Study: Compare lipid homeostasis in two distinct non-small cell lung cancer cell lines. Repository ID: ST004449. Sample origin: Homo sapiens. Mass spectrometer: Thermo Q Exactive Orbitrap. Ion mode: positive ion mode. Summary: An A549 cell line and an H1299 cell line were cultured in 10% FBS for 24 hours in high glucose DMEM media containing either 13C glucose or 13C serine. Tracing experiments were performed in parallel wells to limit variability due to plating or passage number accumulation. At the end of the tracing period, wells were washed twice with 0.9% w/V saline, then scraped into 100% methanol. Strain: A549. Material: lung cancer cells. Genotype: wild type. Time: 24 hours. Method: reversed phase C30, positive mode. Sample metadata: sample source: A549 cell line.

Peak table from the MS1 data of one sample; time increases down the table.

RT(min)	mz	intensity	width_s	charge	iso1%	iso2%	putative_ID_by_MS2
20.10	919.8801	2.9e6	6	1	61	20
20.10	797.7018	2.1e6	9	1	53	87
20.10	795.6963	1.5e6	10	1	62	-
20.13	809.6510	1.4e6	11	1	51	38
20.14	965.8648	2.9e6	14	1	74	-
20.16	1010.9226	1.9e6	9	1	69	-
20.21	967.8800	7.0e7	6	1	66	23
20.21	1012.9381	4.2e7	7	1	72	27
20.21	947.9116	1.7e7	6	1	63	24
20.21	1026.9547	3.1e6	7	1	63	-
20.21	998.9228	2.4e6	8	1	66	22
20.21	992.9701	1.5e6	7	1	64	23
20.23	989.8621	1.4e6	6	1	57	22
20.26	815.6980	8.5e6	12	1	50	-
20.29	593.5980	5.6e6	6	1	39	10
20.30	638.6560	2.8e6	6	1	42	12
20.31	791.6265	3.0e6	5	1	51	49
20.33	788.6158	3.8e6	6	1	56	34
20.34	730.6821	6.6e7	480	1	53	-
20.34	703.6539	3.8e6	294	-	-	-
20.34	827.6999	1.5e6	10	-	-	-
20.36	790.6872	2.2e6	10	-	-	-
20.40	789.6837	4.2e6	10	-	-	-	SM 40:0;O2, C45H93N2O6P [M+H]+
20.47	831.6948	3.3e6	11	1	58	34	C47H96N2O7P+
20.49	828.6935	2.5e6	6	1	52	21
20.49	810.6816	2.0e6	6	1	50	-	HexCer 42:2;O2, C48H91NO8 [M+H]+
20.50	1266.1320	2.5e7	7	1	87	41
20.50	834.7113	2.0e6	7	1	65	57
20.51	1311.1899	1.1e7	8	1	91	44
20.51	1246.1632	4.8e6	7	1	88	40
20.51	801.6850	4.6e6	12	1	48	29
20.56	648.6286	2.2e6	6	1	44	-
20.56	630.6182	1.5e6	6	1	59	-
20.57	677.6920	3.7e6	7	1	46	9	C44H89N2O2+
20.60	742.7182	1.0e7	7	1	52	12
20.60	697.6616	6.8e6	8	1	46	12
20.66	967.8802	9.1e7	8	1	68	25
20.66	1012.9381	4.8e7	8	1	71	26
20.66	1026.9549	3.8e6	8	1	64	-
20.66	998.9227	3.1e6	8	1	65	24
20.66	989.8623	2.8e6	7	1	69	24
20.67	947.9117	1.9e7	8	1	67	23
20.67	992.9702	2.0e6	7	1	69	25
20.71	841.7162	3.2e6	11	-	-	-	SM 44:2;O2, C49H97N2O6P [M+H]+
20.71	753.4277	1.5e6	6	1	36	-
20.73	995.9117	3.0e6	8	1	73	33
20.73	1040.9697	2.4e6	8	1	68	-
20.76	842.7196	1.7e6	10	1	53	23
20.86	827.7398	4.8e6	10	1	53	83
20.87	815.7000	5.1e7	10	1	54	31	SM 42:1;O2, C47H95N2O6P [M+H]+
20.87	823.7266	4.2e6	10	1	57	108
20.87	837.6818	3.0e6	14	1	53	32	C47H95N2NaO6P+
20.88	819.7132	8.1e6	10	1	54	71
20.88	702.6484	7.5e6	568	-	-	-
20.88	831.7532	2.8e6	10	1	60	71
20.90	895.6481	1.6e6	162	1	70	20
21.10	647.5582	1.5e6	6	1	41	-
21.11	607.5659	3.4e6	6	1	39	-	C39H75O4+
21.11	642.6025	1.8e6	7	1	34	11	DG 36:0, C39H76O5 [M+NH4]+
21.17	995.9115	4.4e6	8	1	75	29
21.17	1040.9695	2.7e6	8	1	80	18
21.30	654.6582	3.4e6	6	1	45	83
21.30	662.6852	3.0e6	6	1	51	98
21.30	652.6514	2.8e6	6	1	48	-
21.30	650.6430	2.8e6	6	1	57	-	Cer 42:1;O2, C42H83NO3 [M+H]+
21.30	636.6476	2.6e6	5	1	42	-
21.30	632.6339	2.5e6	6	1	54	-	C42H82NO2+
21.30	644.6745	2.4e6	6	1	52	91
21.30	660.6785	2.2e6	6	1	56	-
21.30	638.6547	2.1e6	5	1	40	68
21.30	666.6978	2.1e6	6	1	52	-
21.30	658.6715	2.0e6	6	1	57	-
21.30	648.6878	1.9e6	6	1	46	62
21.30	642.6674	1.7e6	6	1	52	-
21.30	668.7052	1.6e6	6	1	53	73
21.32	634.6409	2.3e6	5	1	47	-
21.39	699.5986	6.1e6	9	1	45	-
21.39	744.6568	3.2e6	9	-	-	-
21.95	923.8537	2.0e6	9	1	69	25
22.00	1295.1946	1.6e6	7	1	83	52
22.02	1250.1366	3.4e6	7	1	82	41
22.09	1548.3878	1.8e6	7	1	102	60
22.32	1295.1947	1.5e6	7	1	75	45
22.35	1250.1373	3.0e6	8	1	80	44
22.45	931.9169	2.7e6	8	1	60	23
22.48	996.9441	7.9e6	7	1	64	23
22.48	968.9134	3.2e6	5	1	75	31
22.49	951.8855	1.0e7	7	1	64	22
22.50	923.7808	1.7e6	11	1	65	-
22.52	897.7664	1.5e6	9	1	67	62
22.53	880.7173	4.3e6	6	1	68	26
22.53	908.7494	3.8e6	6	1	70	26
22.53	863.6914	2.7e6	6	1	71	21
22.65	1250.1372	5.1e6	8	1	90	45
22.66	1295.1946	2.3e6	8	1	86	44
23.06	951.8133	6.5e6	7	1	62	-
23.06	948.8023	2.6e6	6	1	71	-
23.06	979.8422	2.4e6	7	1	69	66
23.11	925.7966	8.3e6	5	1	61	40
23.11	922.7867	4.4e6	5	1	54	38
